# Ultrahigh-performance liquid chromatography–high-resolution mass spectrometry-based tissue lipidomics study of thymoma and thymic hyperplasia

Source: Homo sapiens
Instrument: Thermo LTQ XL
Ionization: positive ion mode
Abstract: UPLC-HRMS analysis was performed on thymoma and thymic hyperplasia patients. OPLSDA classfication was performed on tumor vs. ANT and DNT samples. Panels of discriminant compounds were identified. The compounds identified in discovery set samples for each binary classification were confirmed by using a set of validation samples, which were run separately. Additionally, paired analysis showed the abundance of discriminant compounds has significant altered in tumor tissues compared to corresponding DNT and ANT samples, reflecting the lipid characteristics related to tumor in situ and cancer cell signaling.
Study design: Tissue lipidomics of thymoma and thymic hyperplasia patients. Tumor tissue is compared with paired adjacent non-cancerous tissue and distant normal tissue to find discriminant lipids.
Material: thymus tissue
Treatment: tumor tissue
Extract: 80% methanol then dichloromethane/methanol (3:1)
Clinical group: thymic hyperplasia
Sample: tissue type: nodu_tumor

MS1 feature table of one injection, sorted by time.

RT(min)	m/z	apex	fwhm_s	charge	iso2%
8.59	719.603	6.4e3	12	1	-
8.59	770.630	4.8e3	16	-	-
8.61	196.817	7.8e3	8	-	-
8.61	684.553	5.4e3	11	1	-
8.61	125.070	4.0e3	49	-	-
8.63	712.584	8.2e3	10	1	-
8.63	607.373	5.4e3	13	-	-
8.64	174.160	7.7e4	87	-	-
8.64	104.106	1.5e4	78	-	-
8.64	240.180	5.4e3	23	-	-
8.64	794.565	4.4e3	12	1	-
8.64	863.633	4.2e3	21	-	-
8.66	636.554	4.6e4	9	1	9
8.66	436.340	3.9e4	13	-	-
8.68	608.523	4.0e4	18	1	-
8.68	324.216	1.3e4	15	-	-
8.71	862.628	5.8e3	27	-	-
8.71	112.075	4.1e3	13	-	-
8.75	752.555	3.4e4	13	1	10
8.75	611.606	7.9e3	9	-	-
8.76	815.559	3.7e4	29	-	-
8.76	1076.027	2.3e4	8	1	34
8.76	1121.084	1.1e4	8	1	35
8.76	560.499	1.0e4	10	1	-
8.76	1098.008	5.5e3	5	-	-
8.78	734.530	6.6e4	11	1	11
8.78	735.617	1.7e4	19	1	-
8.78	798.641	1.3e4	14	-	-
8.78	839.558	6.0e3	24	-	-
8.78	735.651	5.3e3	17	-	-
8.78	495.231	3.9e3	5	-	-
8.80	520.507	6.1e4	10	1	-
8.80	734.658	1.6e4	15	-	-
8.80	734.485	1.1e4	8	3	-
8.80	538.499	8.5e3	15	1	-
8.80	745.606	6.9e3	10	-	-
8.80	731.569	5.8e3	10	1	70
8.80	734.919	4.3e3	5	3	-
8.80	797.622	4.2e3	15	-	-
8.81	735.543	3.8e4	10	1	-
8.81	734.668	2.2e4	13	1	-
8.81	850.534	1.7e4	14	1	17
8.81	734.472	1.6e4	12	1	-
8.81	196.822	1.3e4	7	-	-
8.81	734.387	1.1e4	5	3	-
8.81	734.340	5.4e3	10	1	-
8.83	799.644	7.1e3	13	-	-
8.83	734.330	6.4e3	8	2	-
8.83	734.856	6.1e3	13	2	-
8.83	734.861	5.6e3	9	-	-
8.83	735.084	5.4e3	5	-	-
8.83	183.770	4.9e3	11	-	-
8.83	851.623	4.4e3	13	1	-
8.83	734.942	4.4e3	8	-	-
8.83	735.251	4.0e3	9	2	-
8.83	734.226	4.0e3	8	-	-
8.83	703.536	3.9e3	12	-	-
8.84	735.595	6.5e4	11	-	-
8.84	798.597	2.1e4	11	1	15
8.84	731.629	2.0e4	15	1	-
8.84	735.629	1.4e4	12	1	-
8.84	816.562	9.9e3	18	-	-
8.84	198.714	7.3e3	8	-	-
8.84	734.317	5.5e3	9	2	-
8.84	731.653	4.2e3	7	-	-
8.86	756.549	3.0e4	13	1	-
8.86	183.644	1.8e4	15	-	-
8.86	738.578	1.3e4	17	-	-
8.86	794.849	9.0e3	4	-	-
8.86	735.447	8.4e3	10	-	-
8.86	183.895	8.0e3	16	-	-
8.86	801.565	7.8e3	12	-	-
8.86	429.289	6.6e3	13	-	-
8.86	734.304	6.3e3	6	2	-
8.86	822.539	6.1e3	15	-	-
8.86	984.513	5.3e3	14	-	-
8.86	550.626	4.8e3	26	-	-
8.86	1142.269	4.4e3	13	-	-
8.86	315.397	4.0e3	12	-	-
8.88	761.626	1.7e4	7	1	-
8.88	198.719	5.7e3	20	-	-
8.88	618.175	5.5e3	8	-	-
8.88	734.840	3.9e3	11	-	-
8.89	761.556	3.1e4	4	-	-
8.89	734.692	1.2e4	12	1	-
8.89	736.549	9.2e3	10	3	-
8.89	728.550	8.8e3	8	-	-
8.89	759.068	6.0e3	9	-	-
8.89	1149.346	5.1e3	7	1	-
8.89	218.138	4.5e3	17	-	-
8.89	241.476	4.1e3	12	-	-
8.91	736.598	9.2e3	17	-	-
8.91	186.854	7.6e3	15	-	-
8.91	965.893	5.8e3	12	-	-
8.92	196.819	1.9e4	21	-	-
8.92	198.710	1.1e4	20	-	-
8.92	734.880	4.8e3	8	-	-
8.92	761.329	4.3e3	7	-	-
8.94	726.544	7.8e4	19	1	-
8.94	761.548	3.8e4	13	1	-
